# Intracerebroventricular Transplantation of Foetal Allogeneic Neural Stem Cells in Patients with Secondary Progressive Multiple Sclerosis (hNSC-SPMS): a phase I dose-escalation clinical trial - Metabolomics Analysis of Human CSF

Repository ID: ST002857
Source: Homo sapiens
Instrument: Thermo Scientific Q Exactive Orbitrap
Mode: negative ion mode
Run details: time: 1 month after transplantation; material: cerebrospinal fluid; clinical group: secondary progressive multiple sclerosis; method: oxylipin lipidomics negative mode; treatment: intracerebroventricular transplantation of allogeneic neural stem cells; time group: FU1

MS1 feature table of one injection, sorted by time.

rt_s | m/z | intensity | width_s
2 | 263.8659 | 2.1e4 | 7
3 | 125.8989 | 2.3e4 | 3
3 | 191.9538 | 2.2e4 | 6
5 | 162.0480 | 2.1e4 | 3
6 | 205.0978 | 2.5e4 | 17
6 | 140.0343 | 2.1e4 | 2
6 | 239.4441 | 2.0e4 | 2
6 | 329.9013 | 1.9e4 | 4
6 | 275.9061 | 2.1e4 | 9
6 | 121.0589 | 1.9e4 | 4
7 | 661.9980 | 2.1e4 | 6
7 | 216.9666 | 2.0e4 | 8
7 | 263.1516 | 2.0e4 | 6
7 | 135.9454 | 1.9e4 | 3
7 | 660.0002 | 2.1e4 | 6
7 | 171.9331 | 2.1e4 | 5
7 | 257.9944 | 2.0e4 | 5
8 | 131.0352 | 8.6e4 | 5
8 | 195.9126 | 2.0e4 | 3
8 | 521.9911 | 1.9e4 | 5
9 | 207.1246 | 2.1e4 | 6
9 | 230.9553 | 2.5e4 | 4
9 | 172.0508 | 2.0e4 | 6
9 | 213.0775 | 2.0e4 | 5
9 | 122.8929 | 2.2e4 | 7
10 | 162.0480 | 2.1e4 | 3
10 | 561.0410 | 2.0e4 | 2
10 | 215.1285 | 2.1e4 | 14
10 | 264.1354 | 2.0e4 | 13
10 | 237.9240 | 1.9e4 | 3
11 | 156.0769 | 2.3e4 | 6
11 | 197.1290 | 1.9e4 | 3
11 | 229.8740 | 2.4e4 | 4
11 | 419.0514 | 2.2e4 | 4
11 | 182.9207 | 2.0e4 | 7
12 | 146.9223 | 1.2e5 | 2
12 | 158.0351 | 2.1e4 | 7
12 | 300.0055 | 2.0e4 | 10
13 | 200.0932 | 2.2e4 | 6
13 | 184.1084 | 2.2e4 | 13
13 | 230.9554 | 2.0e4 | 4
13 | 164.0708 | 2.0e4 | 7
13 | 226.1196 | 2.1e4 | 3
14 | 266.8645 | 2.0e4 | 8
14 | 129.0181 | 2.1e4 | 8
14 | 660.0006 | 2.0e4 | 3
14 | 205.9353 | 2.0e4 | 4
15 | 225.0014 | 1.9e4 | 7
15 | 138.0743 | 1.9e4 | 9
15 | 275.1516 | 2.7e4 | 16
16 | 199.1083 | 2.2e4 | 12
16 | 237.1357 | 2.0e4 | 9
16 | 178.9483 | 2.1e4 | 10
16 | 256.1205 | 2.0e4 | 7
16 | 146.9223 | 1.1e5 | 2
17 | 221.1291 | 2.1e4 | 5
17 | 112.9980 | 2.8e4 | 29
17 | 285.9272 | 2.4e4 | 14
17 | 266.1513 | 2.1e4 | 5
17 | 155.0705 | 2.1e4 | 4
17 | 213.1130 | 2.0e4 | 13
18 | 104.9266 | 2.2e4 | 9
18 | 237.1242 | 2.0e4 | 10
18 | 281.9684 | 2.8e4 | 16
18 | 263.1516 | 2.2e4 | 4
18 | 246.1249 | 2.1e4 | 6
18 | 201.1128 | 2.0e4 | 5
19 | 171.9331 | 2.1e4 | 3
19 | 191.9538 | 1.9e4 | 3
19 | 236.9121 | 2.0e4 | 10
20 | 213.1241 | 2.7e4 | 11
20 | 156.0769 | 2.4e4 | 3
20 | 207.9491 | 2.0e4 | 9
20 | 173.0713 | 2.1e4 | 7
21 | 251.1150 | 2.9e4 | 24
21 | 200.0824 | 2.1e4 | 12
21 | 160.0871 | 1.9e4 | 6
21 | 146.9223 | 1.2e5 | 2
22 | 213.1130 | 2.2e4 | 4
22 | 195.0882 | 2.9e4 | 18
22 | 140.0342 | 2.2e4 | 13
22 | 231.0884 | 3.4e4 | 17
22 | 121.0588 | 2.2e4 | 19
23 | 121.0507 | 1.6e5 | 21
23 | 146.9223 | 1.1e5 | 6
23 | 150.0299 | 5.4e4 | 8
23 | 246.0997 | 3.0e4 | 9
23 | 147.0303 | 2.5e4 | 8
23 | 225.0888 | 2.0e4 | 2
23 | 181.9178 | 1.9e4 | 12
23 | 189.0775 | 1.2e5 | 15
23 | 178.0615 | 8.8e4 | 12
23 | 146.0350 | 8.4e4 | 12
23 | 186.0778 | 5.9e4 | 13
23 | 217.0726 | 4.3e4 | 8
23 | 204.0886 | 3.7e4 | 14
23 | 162.0300 | 3.0e4 | 9
23 | 212.0937 | 2.8e4 | 10
23 | 167.0565 | 2.8e4 | 8
23 | 274.1314 | 2.8e4 | 15
23 | 391.0732 | 2.7e4 | 10
23 | 184.0721 | 2.5e4 | 6
23 | 226.0732 | 2.2e4 | 6
23 | 118.9315 | 2.1e4 | 17
23 | 227.1040 | 2.1e4 | 3
23 | 122.0348 | 2.8e5 | 12
23 | 163.0616 | 2.4e5 | 10
23 | 145.0511 | 1.8e5 | 12
23 | 133.0509 | 1.2e5 | 14
23 | 152.0455 | 9.6e4 | 11
23 | 123.0188 | 6.5e4 | 14
23 | 142.0400 | 5.3e4 | 11
23 | 172.0620 | 5.1e4 | 12
23 | 120.0191 | 4.7e4 | 12
23 | 151.0616 | 4.5e4 | 10
23 | 172.0508 | 4.2e4 | 11
23 | 183.0668 | 3.8e4 | 13
23 | 163.0505 | 3.3e4 | 22
23 | 196.0722 | 3.2e4 | 14
23 | 234.0995 | 2.7e4 | 8
23 | 149.0539 | 2.6e4 | 10
23 | 244.0841 | 2.5e4 | 7
23 | 177.0410 | 2.4e4 | 5
23 | 131.0431 | 2.3e4 | 14
23 | 258.0999 | 2.2e4 | 5
23 | 196.0622 | 2.2e4 | 6
23 | 161.0349 | 2.0e4 | 3
24 | 175.0617 | 1.5e5 | 10
24 | 107.0350 | 1.4e5 | 15
24 | 160.0507 | 1.2e5 | 11
24 | 140.0455 | 1.1e5 | 11
24 | 149.0459 | 1.1e5 | 11
24 | 164.0457 | 1.0e5 | 9
24 | 202.0729 | 8.5e4 | 9
24 | 193.0725 | 6.2e4 | 10
24 | 179.0566 | 6.1e4 | 10
24 | 173.0461 | 6.1e4 | 10
24 | 205.0726 | 6.0e4 | 9
24 | 126.0297 | 5.7e4 | 12
24 | 228.0888 | 4.5e4 | 9
24 | 135.0189 | 3.9e4 | 9
24 | 220.0838 | 2.9e4 | 6
24 | 188.0459 | 2.5e4 | 4
24 | 156.0405 | 2.4e4 | 2
24 | 241.0837 | 2.3e4 | 8
24 | 176.0569 | 2.2e4 | 4
24 | 272.1156 | 2.1e4 | 9
24 | 359.0843 | 2.0e4 | 2
24 | 201.0776 | 7.2e4 | 10
24 | 216.0888 | 6.4e4 | 10
24 | 176.0458 | 5.3e4 | 9
24 | 203.0569 | 3.8e4 | 7
24 | 194.0564 | 3.0e4 | 8
24 | 218.0680 | 2.9e4 | 7
24 | 108.0554 | 2.9e4 | 29
24 | 200.0573 | 2.5e4 | 7
24 | 243.0997 | 2.3e4 | 4
24 | 170.0564 | 2.2e4 | 6
24 | 240.0889 | 2.2e4 | 6
24 | 139.0614 | 2.1e4 | 7
24 | 137.0539 | 2.0e4 | 5
24 | 158.0462 | 2.0e4 | 2
25 | 134.0349 | 2.7e5 | 16
25 | 119.0337 | 1.5e5 | 9
25 | 157.0511 | 1.3e5 | 12
25 | 171.0668 | 1.2e5 | 16
25 | 119.0239 | 1.0e5 | 13
25 | 187.0619 | 9.8e4 | 10
25 | 138.0298 | 5.8e4 | 9
25 | 191.0568 | 5.3e4 | 9
25 | 198.0779 | 4.4e4 | 11
25 | 199.0620 | 4.1e4 | 10
25 | 167.0454 | 2.9e4 | 10
25 | 210.0780 | 2.9e4 | 9
25 | 181.0722 | 2.8e4 | 14
25 | 117.0179 | 2.7e4 | 9
25 | 115.0289 | 2.7e4 | 9
25 | 213.0882 | 2.6e4 | 13
25 | 153.0296 | 2.5e4 | 7
25 | 126.0185 | 2.2e4 | 3
25 | 235.0835 | 2.1e4 | 5
25 | 118.0398 | 1.3e5 | 12
25 | 141.0295 | 5.4e4 | 7
25 | 149.0346 | 5.2e4 | 8
25 | 190.0616 | 5.1e4 | 10
25 | 190.0728 | 4.4e4 | 13
25 | 188.0571 | 3.5e4 | 9
25 | 182.0564 | 3.3e4 | 9
25 | 168.0405 | 3.1e4 | 15
25 | 205.9622 | 2.7e4 | 14
25 | 227.0935 | 2.7e4 | 18
25 | 180.0408 | 2.4e4 | 5
25 | 158.0351 | 4.6e4 | 10
25 | 129.0294 | 3.2e4 | 16
25 | 200.0934 | 3.1e4 | 16
25 | 181.0612 | 2.9e4 | 29
25 | 229.1442 | 2.5e4 | 7
25 | 447.0827 | 2.3e4 | 6
25 | 185.0462 | 2.0e4 | 4
26 | 255.0999 | 2.6e4 | 6
26 | 160.0619 | 2.4e4 | 10
26 | 159.0302 | 2.3e4 | 5
26 | 162.0776 | 2.3e4 | 9
26 | 214.0731 | 4.8e4 | 9
26 | 137.0457 | 3.8e4 | 12
26 | 242.1045 | 3.3e4 | 13
26 | 186.0666 | 2.6e4 | 10
26 | 263.1152 | 2.6e4 | 11
26 | 143.0350 | 2.4e4 | 5
26 | 135.0383 | 2.1e4 | 5
26 | 229.0839 | 2.0e4 | 5
26 | 159.0556 | 2.0e4 | 5
27 | 232.0838 | 3.3e4 | 9
27 | 174.0771 | 3.1e4 | 26
27 | 218.1043 | 2.9e4 | 27
27 | 184.0620 | 2.9e4 | 11
27 | 208.0724 | 2.8e4 | 10
27 | 169.0509 | 2.8e4 | 11
27 | 161.9724 | 2.3e4 | 10
27 | 249.0994 | 2.2e4 | 11
27 | 259.9989 | 2.0e4 | 3
27 | 123.0664 | 1.9e4 | 9
27 | 213.0776 | 3.6e4 | 16
27 | 237.0991 | 2.9e4 | 23
27 | 244.1203 | 2.6e4 | 29
27 | 154.8945 | 1.9e4 | 5
27 | 245.1041 | 3.5e4 | 30
27 | 129.0447 | 2.7e4 | 29
27 | 211.1084 | 2.3e4 | 5
28 | 259.1201 | 3.3e4 | 28
28 | 260.1154 | 2.8e4 | 17
28 | 261.1357 | 2.4e4 | 5
28 | 225.0887 | 1.9e4 | 4
28 | 286.1312 | 1.9e4 | 3
28 | 132.0655 | 2.4e4 | 5
29 | 571.1116 | 2.5e4 | 3
29 | 155.0704 | 2.0e4 | 3
29 | 215.1285 | 1.9e4 | 6
29 | 219.1248 | 3.1e4 | 8
29 | 223.1197 | 2.7e4 | 5
29 | 140.0818 | 2.5e4 | 5
29 | 160.0871 | 2.0e4 | 3
29 | 372.0658 | 2.0e4 | 2
29 | 232.1201 | 2.6e4 | 28
29 | 218.9468 | 2.5e4 | 4
29 | 155.9018 | 2.2e4 | 3
29 | 304.9150 | 2.2e4 | 4
29 | 561.0414 | 2.1e4 | 7
29 | 170.0814 | 2.0e4 | 4
30 | 256.1205 | 2.4e4 | 10
30 | 241.8921 | 2.2e4 | 4
30 | 201.1127 | 2.2e4 | 10
30 | 195.1133 | 2.7e4 | 8
30 | 265.1308 | 2.0e4 | 2
31 | 176.0921 | 3.3e4 | 8
31 | 146.9695 | 5.1e4 | 3
32 | 247.0310 | 3.4e4 | 3
32 | 166.9235 | 2.7e4 | 5
32 | 286.9575 | 1.1e5 | 4
32 | 118.9650 | 6.3e4 | 4
32 | 180.8989 | 6.1e4 | 4
32 | 305.9272 | 5.0e4 | 3
32 | 175.9679 | 4.9e4 | 4
32 | 598.0075 | 4.8e4 | 4
32 | 172.0146 | 3.8e4 | 3
32 | 309.9046 | 3.6e4 | 3
32 | 178.9482 | 3.6e4 | 3
32 | 294.8929 | 3.3e4 | 1
32 | 289.9232 | 3.1e4 | 3
32 | 265.8774 | 3.0e4 | 3
32 | 320.8865 | 1.4e5 | 2
32 | 232.9233 | 1.2e5 | 4
32 | 302.9297 | 1.0e5 | 4
32 | 434.8670 | 9.7e4 | 3
32 | 279.9118 | 7.1e4 | 4
32 | 361.8919 | 6.9e4 | 3
32 | 260.9418 | 6.5e4 | 3
32 | 142.9825 | 5.7e4 | 4
32 | 189.0076 | 5.2e4 | 4
32 | 416.9103 | 5.1e4 | 2
32 | 247.9111 | 4.9e4 | 4
32 | 405.8641 | 4.9e4 | 3
32 | 300.9728 | 4.7e4 | 3
32 | 143.0191 | 4.1e4 | 3
32 | 344.8886 | 4.0e4 | 2
32 | 332.9630 | 3.9e4 | 2
32 | 168.9984 | 3.8e4 | 3
32 | 296.8771 | 3.6e4 | 2
32 | 210.9497 | 3.6e4 | 3
32 | 280.9051 | 3.5e4 | 3
32 | 421.8369 | 3.5e4 | 3
32 | 437.8652 | 3.4e4 | 2
32 | 597.0108 | 3.0e4 | 4
32 | 220.9237 | 2.9e4 | 2
33 | 276.9140 | 2.8e5 | 4
33 | 418.8902 | 2.1e5 | 3
33 | 324.9386 | 9.0e4 | 3
33 | 126.9875 | 8.4e4 | 4
33 | 269.9595 | 8.4e4 | 3
33 | 231.9160 | 8.1e4 | 4
33 | 532.8690 | 7.4e4 | 5
33 | 422.8870 | 6.6e4 | 3
33 | 412.8764 | 6.6e4 | 3
33 | 400.9379 | 6.6e4 | 2
33 | 461.8679 | 5.2e4 | 2
33 | 503.8676 | 4.9e4 | 2
33 | 173.0118 | 4.5e4 | 3
33 | 534.8697 | 4.5e4 | 2
33 | 460.8676 | 3.9e4 | 2
33 | 292.9299 | 3.5e4 | 2
33 | 256.9809 | 3.2e4 | 2
33 | 392.9150 | 3.2e4 | 2
33 | 313.9222 | 3.2e4 | 2
33 | 670.0294 | 3.1e4 | 5
33 | 207.1135 | 2.5e4 | 6
33 | 171.0141 | 2.8e5 | 4
33 | 290.9342 | 2.5e5 | 3
33 | 307.9072 | 2.2e5 | 4
33 | 389.8868 | 1.8e5 | 3
33 | 516.8975 | 1.7e5 | 2
33 | 136.9390 | 1.4e5 | 4
33 | 276.9541 | 1.4e5 | 4
33 | 216.9689 | 1.3e5 | 4
33 | 421.8881 | 1.1e5 | 3
33 | 359.9457 | 9.7e4 | 3
33 | 289.9493 | 9.1e4 | 3
33 | 263.9174 | 8.5e4 | 3
33 | 458.8694 | 8.1e4 | 2
33 | 308.9056 | 7.9e4 | 4
33 | 606.0385 | 7.6e4 | 6
33 | 260.9190 | 5.7e4 | 2
33 | 459.8709 | 5.6e4 | 3
33 | 200.9887 | 5.6e4 | 4
33 | 230.9087 | 5.3e4 | 3
33 | 308.8862 | 5.3e4 | 3
33 | 298.8843 | 5.0e4 | 2
33 | 280.9125 | 5.0e4 | 2
33 | 369.9606 | 4.9e4 | 2
33 | 185.0300 | 4.5e4 | 3
33 | 428.9163 | 4.5e4 | 2
33 | 488.9026 | 4.4e4 | 2
33 | 302.9141 | 3.9e4 | 3
33 | 299.0114 | 3.6e4 | 2
33 | 266.8854 | 3.6e4 | 2
33 | 217.9693 | 3.5e4 | 2
33 | 436.8662 | 3.3e4 | 2
33 | 556.8927 | 3.3e4 | 2
33 | 271.9575 | 3.2e4 | 2
33 | 258.9790 | 2.8e4 | 7
33 | 500.9203 | 2.7e5 | 3
33 | 284.9955 | 2.4e5 | 4
33 | 384.9604 | 1.9e5 | 3
33 | 164.9341 | 1.9e5 | 4
33 | 129.0032 | 1.7e5 | 4
33 | 472.9248 | 1.7e5 | 3
33 | 208.9606 | 1.1e5 | 4
33 | 474.9225 | 1.0e5 | 2
33 | 164.9436 | 9.8e4 | 4
33 | 278.9250 | 9.2e4 | 3
33 | 360.9417 | 9.1e4 | 3
33 | 473.9261 | 9.1e4 | 2
33 | 184.9027 | 8.7e4 | 4
33 | 294.9465 | 8.6e4 | 3
33 | 294.8801 | 7.8e4 | 3
33 | 426.9190 | 7.3e4 | 3
33 | 316.9854 | 6.5e4 | 3
33 | 102.9874 | 6.5e4 | 4
33 | 330.9755 | 6.4e4 | 2
33 | 248.9190 | 6.2e4 | 3
33 | 376.9100 | 6.0e4 | 2
33 | 401.9507 | 4.8e4 | 3
33 | 297.8783 | 4.8e4 | 4
33 | 290.9414 | 4.6e4 | 2
33 | 680.0573 | 4.6e4 | 4
33 | 391.8837 | 4.4e4 | 2
33 | 260.9506 | 3.8e4 | 2
33 | 499.9415 | 3.7e4 | 2
33 | 287.9695 | 3.6e4 | 2
33 | 205.0020 | 3.3e4 | 3
33 | 307.0349 | 3.2e4 | 2
33 | 212.0047 | 3.2e4 | 2
34 | 131.9833 | 2.8e5 | 5
34 | 322.9416 | 2.7e5 | 3
34 | 358.9447 | 2.0e5 | 3
34 | 159.9810 | 1.3e5 | 6
34 | 120.9536 | 1.2e5 | 4
34 | 217.0201 | 1.2e5 | 4
34 | 255.9801 | 1.2e5 | 3
34 | 243.9800 | 9.1e4 | 3
34 | 529.0911 | 8.9e4 | 3
34 | 234.9350 | 8.7e4 | 3
34 | 155.9779 | 8.5e4 | 4
34 | 256.9641 | 8.4e4 | 3
34 | 385.9617 | 8.2e4 | 3
34 | 139.9829 | 8.1e4 | 4
34 | 390.9169 | 8.1e4 | 2
34 | 398.9757 | 7.4e4 | 2
34 | 253.9644 | 7.0e4 | 3
34 | 314.9699 | 7.0e4 | 3
34 | 390.9339 | 6.4e4 | 2
